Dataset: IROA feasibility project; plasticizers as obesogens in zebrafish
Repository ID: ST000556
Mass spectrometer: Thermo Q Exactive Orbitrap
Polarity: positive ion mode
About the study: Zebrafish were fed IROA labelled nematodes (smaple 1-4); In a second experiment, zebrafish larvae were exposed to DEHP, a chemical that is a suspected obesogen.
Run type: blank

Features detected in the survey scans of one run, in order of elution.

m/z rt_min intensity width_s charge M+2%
139.075 10.74 1.8e4 7 - -
250.177 10.74 1.7e4 2 - -
102.061 10.74 9.7e4 15 - -
90.507 10.74 6.8e4 11 - -
73.532 10.74 6.4e4 3 - -
245.165 10.74 4.3e4 3 - -
541.395 10.74 3.1e4 5 - -
183.138 10.75 2.2e4 3 - -
558.418 10.75 1.1e5 5 1 9
124.544 10.75 4.1e4 66 - -
201.148 10.76 3.3e4 2 - -
102.006 10.77 9.8e4 10 - -
83.517 10.77 6.5e4 3 - -
563.376 10.77 2.8e4 6 - -
227.164 10.77 5.4e4 4 1 -
263.161 10.79 5.2e4 22 - -
115.016 10.79 2.4e4 2 - -
261.109 10.79 2.2e4 3 - -
151.112 10.80 4.9e4 4 - -
265.177 10.80 1.8e4 3 - -
90.549 10.80 6.3e4 6 - -
83.517 10.80 5.5e4 2 - -
103.532 10.80 2.9e4 34 - -
327.141 10.81 6.5e4 2 1 -
109.065 10.81 3.0e4 3 - -
211.132 10.82 1.7e4 6 - -
327.216 10.82 1.6e4 3 - -
178.111 10.83 6.1e4 55 - -
99.014 10.83 5.3e4 12 - -
209.153 10.83 2.2e4 4 - -
339.140 10.83 1.7e4 4 - -
90.055 10.83 1.6e4 5 - -
83.517 10.83 6.6e4 4 - -
223.169 10.83 3.5e4 19 - -
81.502 10.83 1.6e4 4 - -
90.550 10.84 3.9e4 4 - -
241.142 10.85 1.8e4 5 - -
103.526 10.85 1.6e4 4 - -
467.092 10.85 3.9e4 2 1 -
108.536 10.85 3.7e4 1 - -
